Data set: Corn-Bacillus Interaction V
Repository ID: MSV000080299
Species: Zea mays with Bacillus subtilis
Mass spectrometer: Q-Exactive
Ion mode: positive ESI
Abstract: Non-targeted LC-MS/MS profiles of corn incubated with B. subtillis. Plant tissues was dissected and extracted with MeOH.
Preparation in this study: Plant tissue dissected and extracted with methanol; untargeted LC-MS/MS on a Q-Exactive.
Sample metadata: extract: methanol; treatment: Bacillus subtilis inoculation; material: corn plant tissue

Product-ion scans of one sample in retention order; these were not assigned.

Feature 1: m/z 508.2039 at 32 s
strong (>30%): 166.0864 120.0809
medium (5-30%): 167.0898 121.0842
weak (<5%): 508.2000 207.0651 168.0288 149.0598 131.0492 103.0543

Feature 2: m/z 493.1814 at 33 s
strong (>30%): 166.0864 120.0808
medium (5-30%): 167.0899 166.0499 148.0394 121.0843 107.0492
weak (<5%): 152.0344 149.0599 131.0493 127.0391 85.0285

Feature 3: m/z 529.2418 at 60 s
strong (>30%): 188.0706
medium (5-30%): 206.1010 205.0973 189.0741 146.0601
weak (<5%): 159.0916 147.0637 144.0809

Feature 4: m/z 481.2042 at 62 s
strong (>30%): 319.1512 302.1237 277.1292
medium (5-30%): 320.1539 303.1262 278.1324 259.1230 140.0683
weak (<5%): 319.1154 277.1021 188.0738

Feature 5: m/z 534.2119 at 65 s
strong (>30%): 188.0707
medium (5-30%): 205.0972 189.0740 168.0657 162.0551 146.0602
weak (<5%): 208.0606 206.1035 190.0501 188.0471 179.0513 162.0244 159.0938 110.0600

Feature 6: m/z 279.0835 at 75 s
strong (>30%): 239.1365
medium (5-30%): 274.9217 256.9118 246.9285 237.9117 228.9168 219.0602 218.9322 200.9192 149.0237 120.0822 84.9604
weak (<5%): 116.9871 86.0972

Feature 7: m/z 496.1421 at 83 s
strong (>30%): 496.1424
weak (<5%): 417.4410 376.1682 368.1006 265.0879 264.0218 259.1071 230.0522 162.0560 146.0610 144.0665 120.0814 116.8972 75.0956

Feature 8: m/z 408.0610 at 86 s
strong (>30%): 408.0592 282.0282 264.0176
medium (5-30%): 306.0317 283.0315 265.0253 256.0533 238.0384 210.0438 182.0477 161.1306 130.1607 120.0823 84.0817

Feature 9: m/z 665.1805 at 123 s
strong (>30%): 190.0499 162.0550
medium (5-30%): 334.0919 316.0815 270.0761 208.0605 191.0534 163.0587 127.0389 109.0284
weak (<5%): 352.1033 209.0638 85.0288 81.0338

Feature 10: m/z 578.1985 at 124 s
strong (>30%): 203.0815
medium (5-30%): 343.1479 342.1449 325.1180 214.0711 204.0850 157.0761 140.0706
weak (<5%): 578.1970 158.0797 150.0551 145.0759 138.0549 130.0651

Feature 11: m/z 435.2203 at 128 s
strong (>30%): 435.2202
medium (5-30%): 273.1669
weak (<5%): 274.1702 120.0808

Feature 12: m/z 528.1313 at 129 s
strong (>30%): 335.0946 317.0841
medium (5-30%): 528.1334 363.0897 318.0878 229.0722 211.0963 167.0702 161.0620 129.1037 127.0405 121.0283 86.0966
weak (<5%): 169.0987

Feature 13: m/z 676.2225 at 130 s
strong (>30%): 190.0499 162.0572 131.0491 109.0297
medium (5-30%): 493.2894 478.1459 316.0844 208.0636 177.0567 163.0779 147.0455 132.0536 127.0407 85.0292

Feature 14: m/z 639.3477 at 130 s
strong (>30%): 338.1457 110.0713
medium (5-30%): 639.3452 550.2983 452.2328 451.2301 339.1491 320.1354 310.1504 292.1398 225.0984 197.1035 179.0927 147.0441

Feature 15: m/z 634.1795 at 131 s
strong (>30%): 190.0498 162.0550 121.0284
medium (5-30%): 334.0916 314.1704 265.0703 217.1183 208.0606 163.0583 139.0389 122.0318 109.0285 97.0285 81.0337

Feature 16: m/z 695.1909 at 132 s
strong (>30%): 208.0606 190.0500 162.0550
medium (5-30%): 334.0919 209.0668 207.0686 163.0583 127.0390 109.0286
weak (<5%): 352.1086 316.0865 191.0558 164.0363 97.0293

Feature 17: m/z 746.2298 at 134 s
strong (>30%): 746.2269
medium (5-30%): 584.1876 536.1445 493.2897 392.1030 374.0846 346.0935 230.0444 207.0680 181.0501 162.0578 127.0406 109.0295 97.0294

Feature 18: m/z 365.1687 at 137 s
strong (>30%): 365.1685
medium (5-30%): 283.1021 201.0369
weak (<5%): 284.1062 266.0997 209.0657 202.0400 192.0632 178.0476 127.0384 122.0576 109.0283 97.0260 85.0285

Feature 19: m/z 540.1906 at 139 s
strong (>30%): 209.0809 177.0546 149.0598
medium (5-30%): 223.0423 210.0845 181.0858 153.0910 127.0391 125.0599 121.0648 106.0414 95.0491 93.0335
weak (<5%): 150.0565

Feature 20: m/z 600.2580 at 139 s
strong (>30%): 265.1543 177.0547 146.0601
medium (5-30%): 266.1575 248.1281 204.1052 192.0683 178.0606 174.0552 162.0574 147.0441 145.0283 121.0285 109.0285

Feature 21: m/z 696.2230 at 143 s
strong (>30%): 192.0655 174.0550 146.0601
medium (5-30%): 336.1075 318.0967 300.0855 207.0652 193.0690 175.0607 175.0417 147.0634 136.0758 127.0390 109.0285

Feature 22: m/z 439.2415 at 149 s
strong (>30%): 439.2417 292.2012 205.1052 204.1019 147.0440
medium (5-30%): 293.2043 276.1775 275.1730 274.1908 221.1284 218.1176 203.1178 148.0473 119.0491

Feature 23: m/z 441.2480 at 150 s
strong (>30%): 441.2488 294.2072 293.2045 206.1078 205.1054 204.1022 149.0496 148.0474 147.0440
medium (5-30%): 295.2097 292.2013 277.1805 276.1740 222.1318

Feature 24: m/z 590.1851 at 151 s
strong (>30%): 190.0498 162.0550 147.0440
medium (5-30%): 460.2197 208.0603 163.0586 109.0285
weak (<5%): 461.2253 334.0917 209.0637 191.0536 177.0571 148.0473 127.0391

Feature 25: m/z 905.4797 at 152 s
strong (>30%): 469.2523 468.2493 438.2385 322.2122 292.2013 234.1124 204.1020 177.0546 147.0440
medium (5-30%): 439.2420 293.2044 275.1742 274.1913 221.1285

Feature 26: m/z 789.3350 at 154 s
strong (>30%): 204.1021 147.0441
medium (5-30%): 789.3348 438.2386 292.2015 274.1910 205.1053 203.1179 190.0499 162.0551 148.0475 119.0492
weak (<5%): 643.2987 275.1729

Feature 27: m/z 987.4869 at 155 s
strong (>30%): 521.2452 520.2421 491.2338 490.2312
medium (5-30%): 162.0549
weak (<5%): 522.2563 520.1671 490.1323 344.1945 209.0838 190.0525 177.0553

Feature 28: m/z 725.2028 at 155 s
strong (>30%): 208.0604 190.0499 162.0550
medium (5-30%): 352.1028 334.0913 209.0637 194.0448 177.0572 163.0588 127.0390 109.0284
weak (<5%): 316.0814 207.0656 147.0444

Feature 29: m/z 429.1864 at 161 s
strong (>30%): 181.1336
medium (5-30%): 203.1426 182.1397 177.0547 147.0442 99.0679 86.0965
weak (<5%): 199.1833 178.0607 175.0409 145.0305 120.0820 98.0608 85.0292

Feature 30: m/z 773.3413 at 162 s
strong (>30%): 204.1021 147.0441
medium (5-30%): 773.3396 438.2388 292.2014 274.1909 205.1055 203.1180 174.0551 148.0475 146.0601 119.0492
weak (<5%): 627.3031 275.1728

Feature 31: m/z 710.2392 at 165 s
strong (>30%): 192.0656 174.0551 146.0601
medium (5-30%): 520.1431 336.1074 318.0968 193.0693 177.0547 175.0584 162.0550 147.0635 127.0390 120.0446 109.0285

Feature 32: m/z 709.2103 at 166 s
strong (>30%): 192.0656 174.0551 146.0601
medium (5-30%): 336.1076 318.0973 194.0449 193.0693 177.0548 175.0609 147.0636 147.0447 127.0390 120.0459 109.0285

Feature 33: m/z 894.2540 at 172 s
strong (>30%): 208.0605 190.0499 162.0550 146.0600
medium (5-30%): 334.0904 316.0878 207.0656 192.0660 177.0546 174.0552 163.0583 147.0456 127.0391 109.0285

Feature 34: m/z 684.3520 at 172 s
strong (>30%): 684.3515 204.1020 147.0441
medium (5-30%): 538.3129 438.2372 292.2015 274.1910 205.1057 203.1175 177.0546 162.0551 148.0475 119.0491
weak (<5%): 127.0389

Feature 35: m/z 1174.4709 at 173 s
strong (>30%): 207.0653 204.1021 177.0548 147.0441
medium (5-30%): 1174.4751 234.1127 203.1203 190.0526 175.0391 162.0571 148.0493 145.0285 119.0504
weak (<5%): 131.0503

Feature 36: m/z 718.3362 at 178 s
strong (>30%): 204.1021 147.0441
medium (5-30%): 718.3334 572.2956 292.2014 274.1909 205.1056 203.1181 148.0475 119.0492
weak (<5%): 438.2386 218.1172 162.0546 91.0543

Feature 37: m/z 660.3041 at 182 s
strong (>30%): 660.3124 630.2903 207.0656 192.0786 181.0522 177.0548 162.0553 147.0442 86.0965
medium (5-30%): 631.3043 516.2703 428.1787 146.0628 145.0302

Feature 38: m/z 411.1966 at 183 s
strong (>30%): 411.2001 177.0547 147.0441 120.0808
medium (5-30%): 265.1546 237.1271 235.1442 218.1181 178.0580 145.0286
weak (<5%): 266.1614 236.1477 121.0844 89.1081

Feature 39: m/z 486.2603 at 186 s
strong (>30%): 265.1544 177.0547
medium (5-30%): 441.2014 266.1581 178.0581 145.0285
weak (<5%): 442.2052 291.1331 248.1280 147.0460 146.0318 89.1075 86.0965

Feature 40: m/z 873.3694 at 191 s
strong (>30%): 463.1837 433.1733
medium (5-30%): 464.1872 434.1765 207.0651 177.0546 162.0551 146.0602
weak (<5%): 465.1985 463.0916 435.1865 433.0911 161.0621 147.0444

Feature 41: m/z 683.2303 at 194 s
strong (>30%): 205.0473
medium (5-30%): 683.2328 458.1554 245.0787 232.0738 207.0682 206.0506 162.0552 147.0439
weak (<5%): 459.1686 177.0567 146.0616

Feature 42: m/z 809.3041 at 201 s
strong (>30%): 265.1545 207.0653 177.0547
medium (5-30%): 441.2026 266.1628 213.1277 208.0697 190.0500 178.0581 175.0391 162.0549 147.0442 146.0605 145.0285

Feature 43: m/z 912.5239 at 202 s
strong (>30%): 204.1020 147.0442
medium (5-30%): 876.4969 776.4268 736.3785 292.2016 207.0654 203.1180 177.0549 174.0553 162.0550 148.0478 146.0601 119.0506

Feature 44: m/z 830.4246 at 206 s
strong (>30%): 812.4119 213.1275 204.1021 147.0441
medium (5-30%): 814.4215 813.4145 438.2383 292.2014 275.1725 274.1912 214.1307 205.1053 203.1178 148.0475

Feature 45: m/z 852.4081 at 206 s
strong (>30%): 852.4041 460.2208
medium (5-30%): 575.5134 461.2255 213.1311 207.0684 177.0573 162.0552 147.0445 146.0602 127.0404 109.0296
weak (<5%): 190.0518 81.0707

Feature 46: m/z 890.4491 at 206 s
strong (>30%): 234.1124 213.1275 177.0548
medium (5-30%): 874.4431 873.4418 872.4357 498.2601 322.2126 304.2014 215.1428 214.1305 178.0583 162.0547 145.0284

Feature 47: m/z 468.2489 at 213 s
strong (>30%): 204.1020 177.0547 147.0440
medium (5-30%): 451.2232 322.2122 292.2017 275.1748 248.1283 234.1136 205.1057 178.0580 145.0284 130.0501 84.0444

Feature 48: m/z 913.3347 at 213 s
strong (>30%): 913.3350 463.1837
medium (5-30%): 464.1867 287.1364 256.0944 243.0851 242.0785 204.1049 162.0549 147.0459 137.0687 106.0264
weak (<5%): 463.1233 288.1439

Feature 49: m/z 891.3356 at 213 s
strong (>30%): 181.0495 177.0547
medium (5-30%): 413.1227 387.1439 382.1391 381.1335 291.1332 234.1124 213.1271 205.0474 178.0580 167.0704 145.0283 137.0599

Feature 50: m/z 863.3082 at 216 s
strong (>30%): 863.3091 205.0472 177.0548 162.0554 109.0285
medium (5-30%): 213.1310 190.0519 175.0395 169.0515 147.0455 146.0620 145.0302 130.0663 127.0405

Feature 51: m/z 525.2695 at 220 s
strong (>30%): 525.2685 331.0811
medium (5-30%): 315.0498
weak (<5%): 270.0544 213.1299 162.0567 147.0455 102.0919

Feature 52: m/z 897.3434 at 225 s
strong (>30%): 897.3425 463.1842
medium (5-30%): 464.1876 287.1364 256.0944 243.0851 242.0788 147.0442 137.0687 106.0264
weak (<5%): 274.1047 229.0703 228.0635 204.1024

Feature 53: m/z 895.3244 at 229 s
strong (>30%): 895.3309 453.1889 177.0551
medium (5-30%): 850.4097 849.4141 643.2321 463.1838 287.1403 208.0634 204.1047 162.0569 147.0446 145.0296 127.0406

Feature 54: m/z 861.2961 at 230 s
strong (>30%): 861.2963 177.0547 175.0371
medium (5-30%): 453.1600 416.2461 213.1301 207.0679 205.0501 178.0601 176.0412 162.0565 147.0452 145.0300 127.0401

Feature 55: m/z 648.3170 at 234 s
strong (>30%): 501.2637 177.0570
medium (5-30%): 502.2733 483.2561 380.2309 348.2033 285.1309 233.0612 179.0506 162.0237 147.0451 145.0298 109.1022 76.0224

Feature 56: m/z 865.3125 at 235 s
strong (>30%): 865.3139 181.0495
medium (5-30%): 641.2261 463.1836 462.1814 461.1777 417.1619 385.1350 191.0729 177.0548 173.0619 167.0726 147.0453 127.0404

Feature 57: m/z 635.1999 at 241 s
strong (>30%): 635.2000
medium (5-30%): 177.0572 147.0458
weak (<5%): 476.2575 330.7656 225.1192 187.0763 145.0301 110.0632

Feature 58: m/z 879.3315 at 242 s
strong (>30%): 879.3306
medium (5-30%): 177.0548
weak (<5%): 361.0012 285.1238 256.0985 145.0294 127.0402 103.1068

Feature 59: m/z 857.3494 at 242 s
strong (>30%): 681.3000 177.0547 147.0441 145.0284
medium (5-30%): 682.3154 551.1973 550.1837 283.0194 205.0504 204.1039 178.0609 115.0879
weak (<5%): 191.0724 167.0719

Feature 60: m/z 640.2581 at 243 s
strong (>30%): 640.2574 351.1845 312.0499
medium (5-30%): 511.2239 385.1725 352.1957 346.0439 333.1719 330.0660 268.0643 255.0328 222.0579 201.0217 177.0546

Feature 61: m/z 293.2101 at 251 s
strong (>30%): 275.2005 151.1118 99.0804 91.0545
medium (5-30%): 277.2160 277.1216 276.2078 137.0973 133.1026 109.1021 95.0865 93.0708 90.9776 81.0708

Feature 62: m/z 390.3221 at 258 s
strong (>30%): 360.1992 149.0234
medium (5-30%): 167.0341 150.0287
weak (<5%): 360.1588 205.0957 90.9776

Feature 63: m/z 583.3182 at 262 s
strong (>30%): 402.1899 304.1162 280.1482 216.1259
medium (5-30%): 568.2469 542.3634 499.2178 403.1895 387.1617 356.1837 319.1325 297.1259 251.1194 177.0574

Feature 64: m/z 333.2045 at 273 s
strong (>30%): 333.2092
medium (5-30%): 222.0385
weak (<5%): 316.2882 315.1979 275.0107 135.1182 135.0044 128.9547 121.1016 107.0862 95.0862 90.9771 81.0706 79.0549

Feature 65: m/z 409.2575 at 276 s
strong (>30%): 409.2564
weak (<5%): 392.0006 337.2099 319.1964 269.1396 206.2114 158.1553 150.1689 129.8559 109.1018 90.9770 86.0968 85.9670 80.9486

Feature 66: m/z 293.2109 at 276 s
strong (>30%): 293.2146 275.1996 177.1272 163.1119 161.0983 159.1191 151.1118 133.1012 107.0492 99.0805 95.0856 93.0700 90.9767 81.0702

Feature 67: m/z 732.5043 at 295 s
strong (>30%): 318.2999 175.1331 117.0910
medium (5-30%): 447.3546 437.1930 319.3033 300.2944 282.2785 233.1749 184.0732 177.0572 118.0956 115.0757
weak (<5%): 99.0812

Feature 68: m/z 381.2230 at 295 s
strong (>30%): 381.2251 340.2826 213.0370
medium (5-30%): 363.2214 347.2201 341.2864 335.1453 289.2154 281.1401 214.0434 165.1273 137.0587 121.0627 81.0707

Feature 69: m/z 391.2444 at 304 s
strong (>30%): 391.2457 149.0234
weak (<5%): 369.2005 355.1913 323.1644 281.1393 203.1301 167.0344 150.0271 125.0976 109.1021 95.0867 81.0708 80.9487

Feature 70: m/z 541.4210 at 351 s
strong (>30%): 482.3840 282.1332 264.1229 192.1384
medium (5-30%): 370.2591 338.1961 283.1369 265.1259 258.1335 240.1233 236.1281 190.1226 163.1118 156.0655

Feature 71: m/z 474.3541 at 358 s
strong (>30%): 474.3553 363.1722 307.1087 251.0466
medium (5-30%): 419.2346 364.1755 362.2300 308.1123 252.0499 197.0809 183.0654 173.0810 155.0703 81.0700

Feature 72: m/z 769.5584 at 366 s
strong (>30%): 352.1758 334.1647 288.1591
medium (5-30%): 409.2419 408.2382 353.1793 335.1678 316.1546 306.1691 270.1485 260.1646 243.1412 242.1540 195.0030

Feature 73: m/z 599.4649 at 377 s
strong (>30%): 599.4651
medium (5-30%): 319.2242
weak (<5%): 321.2370 320.2276 319.1900 306.2837 301.2176 81.0707

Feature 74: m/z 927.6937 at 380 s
strong (>30%): 927.6898 615.4598 335.2190
medium (5-30%): 648.4594 647.4502 616.4606 336.2276 195.1014
weak (<5%): 629.4473 595.2441 547.3727 507.3366 317.2108 104.9551

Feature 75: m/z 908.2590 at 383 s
strong (>30%): 361.0266 360.0283 359.0284 356.0717 355.0703 300.0622 299.0615 285.0092 239.0954 225.0470 167.0556 91.0575
medium (5-30%): 429.0900 357.0686

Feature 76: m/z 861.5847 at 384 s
strong (>30%): 861.5874 584.2932 583.2909 582.2838 536.2382 535.2332 463.2221
medium (5-30%): 552.2833 551.2757 517.2341 475.2223 464.2163 449.1957 197.0835

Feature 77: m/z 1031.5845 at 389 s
strong (>30%): 964.6048 963.6017
medium (5-30%): 965.6270 684.3789 683.3604 521.3165 405.1425 97.0289
weak (<5%): 685.3831 681.3605 522.3178 91.0397 85.0290 81.0705

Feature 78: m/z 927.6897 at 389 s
strong (>30%): 927.6913 647.4468 616.4616 615.4608 335.2189
medium (5-30%): 648.4615 548.3699 547.3691 507.3391 336.2281 317.2144 235.1328 195.1016
weak (<5%): 901.9617

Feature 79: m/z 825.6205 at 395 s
strong (>30%): 352.1757 334.1646
medium (5-30%): 353.1787 335.1677 316.1540 306.1695 289.1666 288.1587 270.1487 261.1522 260.1642 243.1412 242.1538
weak (<5%): 464.3101

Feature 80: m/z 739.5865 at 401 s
strong (>30%): 308.1487
medium (5-30%): 326.1595 309.1521 290.1382 280.1542 272.1282 262.1434 244.1332 234.1492 216.1384 174.1303
weak (<5%): 447.3458 218.1573 217.1232

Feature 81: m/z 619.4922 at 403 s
strong (>30%): 619.4918 335.2190 235.1304 195.0992
medium (5-30%): 339.1906 336.2242
weak (<5%): 491.3831 364.2003 236.1373 196.1031 109.1024 107.0866 95.0865 81.0708

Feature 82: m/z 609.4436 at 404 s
strong (>30%): 293.2469 280.2346 279.2314 113.0961 109.1013 95.0856 81.0701
medium (5-30%): 243.2111 147.1170 133.1012 123.1169 121.1013 99.0805 85.1013

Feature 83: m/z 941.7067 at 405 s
strong (>30%): 941.7059 615.4598
medium (5-30%): 802.5683 801.5627 662.4761 661.4717 616.4777 349.2414 335.2196
weak (<5%): 815.7870 616.3831 487.4648 317.2132 81.0706

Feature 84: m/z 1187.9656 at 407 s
strong (>30%): 606.4787 605.4757 349.2348
medium (5-30%): 607.4927 350.2383 249.1501 209.1151
weak (<5%): 613.4872 605.3309 562.5284

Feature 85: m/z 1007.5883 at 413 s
strong (>30%): 940.6053 939.6016
medium (5-30%): 941.6288 684.3719 683.3740 660.3738 659.3746
weak (<5%): 521.3159 497.3163 430.0024 203.0556 127.0401 97.0293 95.0864

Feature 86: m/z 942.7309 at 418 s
strong (>30%): 942.7260 662.4703 661.4647 616.4626 615.4601 349.2352 335.2193
medium (5-30%): 617.4671 561.3890 521.3542 350.2448 336.2288 325.2172 235.1331

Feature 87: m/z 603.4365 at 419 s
strong (>30%): 325.2111 323.1955
medium (5-30%): 349.2345 326.2144 324.1989
weak (<5%): 308.2990 95.0862 81.0705
